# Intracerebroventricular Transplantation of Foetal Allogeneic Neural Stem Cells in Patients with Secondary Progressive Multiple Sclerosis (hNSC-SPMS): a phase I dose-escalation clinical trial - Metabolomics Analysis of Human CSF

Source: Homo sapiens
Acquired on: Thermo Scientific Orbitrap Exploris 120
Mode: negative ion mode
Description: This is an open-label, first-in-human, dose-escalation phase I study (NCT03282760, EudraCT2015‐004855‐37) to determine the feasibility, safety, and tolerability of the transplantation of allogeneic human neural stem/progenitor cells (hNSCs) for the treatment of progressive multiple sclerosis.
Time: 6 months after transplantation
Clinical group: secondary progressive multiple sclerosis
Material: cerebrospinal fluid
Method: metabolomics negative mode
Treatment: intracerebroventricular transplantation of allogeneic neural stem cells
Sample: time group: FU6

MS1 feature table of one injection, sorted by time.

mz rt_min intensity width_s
669.1205 2.52 2.8e5 3
705.0972 2.52 1.5e5 4
565.1088 2.52 8.0e4 2
367.2618 2.53 1.3e6 6
342.1776 2.53 1.3e5 5
100.9336 2.53 1.1e5 5
171.1027 2.53 9.3e4 6
261.9846 2.53 9.1e4 4
143.0350 2.53 6.6e4 4
401.1408 2.53 7.2e4 3
614.3580 2.53 6.9e4 3
298.1564 2.53 6.8e4 3
451.2914 2.53 6.6e4 3
510.3649 2.54 4.5e5 7
659.0811 2.54 4.2e5 1
662.0558 2.54 3.1e5 1
536.3808 2.54 2.3e5 6
645.0659 2.54 2.2e5 2
314.0826 2.54 2.2e5 2
512.3618 2.54 1.9e5 7
716.9961 2.54 1.6e5 1
441.2630 2.54 1.6e5 4
869.6106 2.54 1.3e5 6
534.3544 2.54 1.1e5 2
539.0932 2.54 9.7e4 1
589.3362 2.54 8.3e4 6
588.3417 2.54 7.3e4 5
143.0714 2.54 6.1e4 2
575.0702 2.54 1.3e6 1
213.1860 2.54 9.8e5 1
417.3406 2.54 6.2e5 6
602.0892 2.54 5.4e5 1
248.0800 2.54 4.7e5 19
543.4815 2.54 2.9e5 1
845.6106 2.54 2.6e5 6
805.1046 2.54 2.4e5 2
657.0291 2.54 2.3e5 1
525.2013 2.54 1.5e5 6
717.9964 2.54 1.4e5 1
329.2883 2.54 1.3e5 4
876.5061 2.54 1.3e5 2
792.5764 2.54 1.2e5 2
535.4026 2.54 1.2e5 2
597.0987 2.54 9.6e4 3
955.1219 2.54 9.5e4 2
227.2017 2.54 9.2e4 4
279.1637 2.54 8.5e4 4
613.5597 2.54 8.4e4 3
285.0832 2.54 8.4e4 6
831.5949 2.54 7.6e4 5
433.1027 2.55 7.0e5 1
392.3095 2.55 3.1e5 6
575.1746 2.55 2.7e5 1
275.0364 2.55 1.2e5 7
241.0720 2.55 1.2e5 2
168.9894 2.55 9.3e4 6
579.3571 2.55 7.8e4 2
160.9433 2.55 7.7e4 6
277.0514 2.55 7.7e4 1
377.0213 2.55 6.2e4 1
510.0596 2.55 7.4e5 2
487.0338 2.55 5.3e5 1
651.0860 2.55 4.8e5 1
650.0893 2.55 4.6e5 1
659.0270 2.55 4.0e5 2
368.2656 2.55 2.8e5 6
804.1060 2.55 2.6e5 5
537.0958 2.55 1.7e5 1
526.0594 2.55 1.5e5 1
417.3221 2.55 1.5e5 8
226.0072 2.55 6.5e5 1
785.0538 2.55 3.7e5 1
731.0665 2.55 2.4e5 2
227.0044 2.55 2.3e5 2
451.0577 2.55 1.9e5 1
896.1848 2.55 1.3e5 1
806.1044 2.55 1.1e5 6
535.4127 2.55 1.0e5 3
593.1223 2.55 9.4e4 6
723.1072 2.56 1.6e5 1
411.1697 2.56 1.4e5 8
391.0194 2.56 1.2e6 1
553.1091 2.56 8.3e5 1
671.0451 2.56 7.0e5 1
673.0428 2.56 3.9e5 2
136.8632 2.56 3.3e5 7
393.0164 2.56 2.0e5 1
285.0652 2.57 1.1e6 2
211.0464 2.57 9.3e5 1
99.9258 2.57 4.9e5 3
725.0869 2.57 1.0e6 1
226.0616 2.57 9.7e5 1
727.0842 2.57 8.9e5 1
91.0211 2.57 8.2e5 2
150.0091 2.57 8.2e5 2
321.0628 2.57 5.8e5 1
299.0988 2.57 4.7e5 2
74.9900 2.57 4.0e5 2
300.0257 2.57 3.4e5 3
135.9710 2.57 2.5e5 4
469.2826 2.57 1.8e5 3
227.0218 2.58 9.8e5 2
118.9328 2.58 9.5e5 5
78.9189 2.58 5.3e5 7
533.3520 2.58 4.9e5 2
673.0974 2.58 4.3e5 2
74.9908 2.58 3.7e5 2
585.5290 2.58 3.3e5 2
473.3851 2.58 3.1e5 9
128.0353 2.58 2.4e5 3
470.2611 2.58 2.4e5 12
103.0037 2.58 2.3e5 4
433.0661 2.58 2.3e5 2
93.0207 2.58 2.1e5 2
132.8679 2.58 1.1e6 10
543.4816 2.58 9.8e5 1
873.1620 2.58 7.5e5 2
265.1479 2.58 7.0e5 4
159.9393 2.58 6.8e5 25
930.1331 2.58 4.4e5 6
297.1530 2.58 4.2e5 20
595.1015 2.58 4.2e5 2
180.0335 2.58 3.5e5 2
444.2450 2.58 3.1e5 2
897.1844 2.58 3.0e5 1
954.1224 2.58 2.1e5 3
520.3934 2.58 1.7e5 8
213.1860 2.59 1.2e6 1
651.0860 2.59 1.1e6 1
676.1076 2.59 4.4e5 1
297.2435 2.59 3.8e5 2
898.1831 2.59 3.4e5 1
597.0984 2.59 2.4e5 1
136.8917 2.59 5.9e5 2
587.3392 2.59 3.6e5 2
163.0401 2.59 1.5e5 3
958.1492 2.59 1.4e5 1
277.1843 2.59 1.2e5 10
65.0145 2.59 5.0e5 6
366.2223 2.59 2.3e5 2
943.1840 2.59 2.3e5 1
830.5917 2.59 1.7e5 7
525.2013 2.59 1.3e5 2
926.5216 2.59 1.1e5 1
261.9847 2.59 9.9e4 1
557.0596 2.59 9.5e4 1
655.1589 2.59 9.2e4 2
157.0870 2.59 7.7e4 1
417.3406 2.60 5.3e5 12
351.2028 2.60 3.2e5 3
669.1748 2.60 2.0e5 2
520.1037 2.60 1.9e5 2
301.0233 2.60 1.7e5 2
945.1823 2.60 1.6e5 3
147.9589 2.60 1.4e5 11
709.0556 2.60 1.3e5 2
579.0702 2.60 1.1e5 2
594.3757 2.60 1.0e5 3
451.2917 2.60 7.3e4 2
387.0608 2.60 4.1e5 1
477.1109 2.60 3.3e5 1
540.1068 2.60 2.1e5 1
357.0503 2.60 1.3e5 2
609.1539 2.60 8.6e4 2
143.9915 2.60 7.5e4 1
955.1769 2.60 6.8e4 2
513.0877 2.61 9.3e5 1
537.1321 2.61 5.7e5 1
655.4216 2.61 1.9e5 1
387.0972 2.61 1.4e5 4
787.0513 2.61 1.2e5 2
307.1945 2.61 1.1e5 2
126.9359 2.61 9.4e4 10
647.1098 2.61 1.3e6 1
357.0137 2.61 6.7e5 2
600.1098 2.61 3.6e5 2
507.0851 2.61 3.0e5 2
674.1285 2.61 2.9e5 1
315.0578 2.61 2.4e5 2
136.8632 2.61 2.4e5 3
659.0272 2.61 2.1e5 2
671.0450 2.61 2.0e5 2
93.0205 2.61 1.2e5 1
509.0644 2.61 1.1e5 2
298.0509 2.61 8.5e4 4
786.0539 2.61 8.2e4 2
160.9434 2.61 7.8e4 4
372.0647 2.62 1.1e6 1
373.0627 2.62 9.2e5 1
389.0765 2.62 7.5e5 1
616.1047 2.62 6.7e5 2
391.0193 2.62 4.7e5 2
593.0795 2.62 3.1e5 2
167.0201 2.62 3.0e5 1
425.0710 2.62 2.1e5 9
277.2173 2.62 1.4e5 1
535.0984 2.62 1.1e5 2
275.0364 2.62 9.7e4 4
655.0504 2.62 8.6e4 3
351.0522 2.62 8.2e4 4
750.1314 2.62 6.5e4 3
730.1786 2.62 6.2e4 4
643.1408 2.62 6.2e4 1
299.0500 2.62 6.1e4 2
214.8593 2.62 6.0e4 4
467.1234 2.62 1.6e5 1
424.0741 2.62 1.0e5 2
341.1967 2.62 8.0e4 4
449.0437 2.63 5.3e5 2
676.1079 2.63 4.1e5 2
581.1041 2.63 1.8e5 2
433.0120 2.63 1.5e5 2
327.2330 2.63 1.3e5 1
377.0035 2.63 1.3e5 2
393.0161 2.63 1.3e5 1
672.0454 2.63 1.3e5 1
318.9799 2.63 1.1e5 2
535.4025 2.63 1.1e5 4
467.0531 2.63 7.6e4 1
725.0871 2.63 1.2e6 1
803.1067 2.63 5.1e5 5
681.2963 2.63 4.1e5 1
553.1092 2.63 3.6e5 2
671.2678 2.63 2.6e5 1
753.2265 2.63 2.3e5 1
596.1019 2.63 2.1e5 2
649.0527 2.63 2.0e5 1
613.0757 2.63 1.8e5 2
377.3006 2.63 1.5e5 3
451.0227 2.63 1.3e5 1
731.0475 2.63 1.0e5 2
571.1115 2.63 8.4e4 3
255.0879 2.63 8.2e4 3
789.1447 2.64 1.3e6 4
894.1565 2.64 1.1e6 6
450.0608 2.64 1.8e5 1
537.1145 2.64 1.4e5 3
786.1093 2.64 1.2e5 4
256.2363 2.64 1.1e5 9
135.9451 2.64 7.7e4 3
301.2174 2.64 6.0e4 2
893.1561 2.64 1.2e6 7
862.0752 2.64 4.6e5 4
931.1311 2.64 4.0e5 7
929.1326 2.64 3.8e5 6
349.0552 2.64 1.4e5 9
577.0850 2.64 1.4e5 1
93.0206 2.64 1.3e5 2
811.1309 2.64 9.4e4 4
135.0425 2.64 9.1e4 3
569.4972 2.64 1.5e5 1
647.1097 2.65 8.9e5 2
674.1283 2.65 2.8e5 1
819.1369 2.65 1.2e5 2
820.1375 2.65 1.1e5 2
585.5287 2.65 7.3e4 1
832.1526 2.65 6.3e4 3
785.1095 2.65 3.0e5 4
657.1386 2.65 1.8e5 1
598.0815 2.65 1.0e5 2
387.2751 2.65 8.4e4 3
821.5663 2.65 7.3e4 2
113.9892 2.65 7.1e4 4
786.1440 2.65 6.2e4 3
877.5083 2.65 6.0e4 1
725.0872 2.66 1.1e6 1
537.1322 2.66 8.7e5 1
861.0748 2.66 6.3e5 4
748.1340 2.66 5.6e5 5
752.1061 2.66 1.6e5 1
730.0840 2.66 1.4e5 3
635.0548 2.66 1.2e5 2
241.0719 2.66 6.6e4 3
375.2757 2.66 5.0e5 1
513.0877 2.66 4.4e5 1
515.0842 2.66 2.3e5 1
351.2306 2.66 1.3e5 1
125.9001 2.66 9.0e4 7
509.0101 2.66 8.3e4 1
477.1109 2.67 2.6e5 1
463.3279 2.67 1.1e5 2
753.1051 2.67 1.7e5 2
71.0139 2.67 8.9e4 2
657.0480 2.67 8.2e4 3
521.1371 2.68 6.3e5 1
844.6073 2.68 5.9e5 2
593.1769 2.68 5.0e5 1
659.0272 2.68 4.7e5 1
161.0456 2.68 2.8e5 5
101.0244 2.68 2.6e5 3
581.0493 2.68 1.8e5 2
794.5470 2.68 1.6e5 3
804.5755 2.68 1.6e5 6
121.0295 2.68 1.6e5 2
820.5629 2.68 1.5e5 3
157.1234 2.68 1.5e5 3
134.0472 2.68 1.5e5 1
159.0664 2.68 1.3e5 3
89.0420 2.68 1.3e5 1
351.0698 2.68 1.0e5 1
523.1346 2.68 1.0e5 1
240.0772 2.68 9.6e4 1
854.5913 2.68 9.4e4 7
831.5952 2.68 8.4e4 2
677.4486 2.68 7.7e4 2
156.9124 2.68 7.7e4 4
110.9758 2.68 7.2e4 4
72.9932 2.68 6.0e4 4
227.2017 2.68 1.3e6 1
731.0665 2.68 1.0e6 2
468.2901 2.68 8.9e5 1
374.1165 2.68 8.8e5 2
89.0244 2.68 8.1e5 2
283.2643 2.68 7.6e5 4
255.2330 2.68 7.4e5 11
339.1999 2.68 7.1e5 5
281.0703 2.68 7.0e5 2
818.5917 2.68 7.0e5 5
127.0013 2.68 6.1e5 2
216.8538 2.68 5.7e5 14
407.2656 2.68 5.3e5 2
375.1140 2.68 5.0e5 2
221.1215 2.68 5.0e5 11
445.2392 2.68 4.0e5 1
785.0538 2.68 3.8e5 1
99.9257 2.68 3.7e5 4
88.0040 2.68 3.2e5 2
128.0354 2.68 3.2e5 1
103.0401 2.68 3.2e5 1
163.0401 2.68 3.0e5 1
391.1254 2.68 2.7e5 1
149.0608 2.68 2.6e5 2
94.9808 2.68 2.6e5 3
317.0371 2.68 2.4e5 1
326.1877 2.68 2.4e5 3
129.0557 2.68 2.4e5 2
143.9914 2.68 2.3e5 2
611.3841 2.68 2.3e5 2
869.6105 2.68 2.2e5 2
377.2903 2.68 2.2e5 10
161.9136 2.68 2.1e5 2
365.1641 2.68 2.1e5 2
507.0308 2.68 2.0e5 2
293.1793 2.68 1.9e5 3
285.0831 2.68 1.9e5 2
467.1235 2.68 1.8e5 3
179.0350 2.68 1.8e5 1
749.0769 2.68 1.8e5 2
669.1206 2.68 1.7e5 2
825.1418 2.68 1.7e5 1
257.1758 2.68 1.6e5 1
172.9580 2.68 1.5e5 3
575.0879 2.68 1.5e5 1
585.5283 2.68 1.5e5 1
241.2174 2.68 1.4e5 2
449.0976 2.68 1.4e5 1
156.9909 2.68 1.3e5 1
171.1027 2.68 1.3e5 3
269.2486 2.68 1.2e5 2
171.1391 2.68 1.2e5 4
112.9551 2.68 1.2e5 6
788.0511 2.68 1.2e5 1
465.1101 2.68 1.1e5 1
391.2890 2.68 1.1e5 3
551.3631 2.68 1.1e5 2
173.0456 2.68 1.1e5 3
474.3873 2.68 1.1e5 1
383.1564 2.68 1.1e5 2
298.1564 2.68 1.0e5 8
179.0562 2.68 1.0e5 2
136.9912 2.68 9.8e4 2
277.0512 2.68 9.6e4 2
535.4127 2.68 9.4e4 6
579.1609 2.68 9.3e4 1
365.0882 2.68 9.2e4 4
87.0200 2.68 8.9e4 1
113.0244 2.68 8.8e4 2
225.1861 2.68 8.4e4 5
285.0653 2.68 8.4e4 4
393.2961 2.68 7.7e4 11
187.0976 2.68 6.8e4 6
165.0194 2.69 2.6e5 2
236.0963 2.69 2.0e5 9
865.0722 2.69 1.0e5 6
411.1695 2.69 7.4e4 4
431.0871 2.69 5.9e5 1
87.0088 2.69 2.4e5 15
217.8540 2.69 1.4e5 10
926.5224 2.69 6.5e4 5
821.1166 2.69 1.2e6 3
857.0930 2.69 8.8e5 3
373.0628 2.69 8.1e5 1
463.0589 2.69 4.6e5 1
136.8632 2.69 2.7e5 4
524.1117 2.69 2.5e5 2
167.0201 2.69 1.9e5 3
589.0860 2.69 1.6e5 1
372.2938 2.69 8.9e4 5
372.0648 2.70 9.1e5 2
300.0257 2.70 8.7e5 1
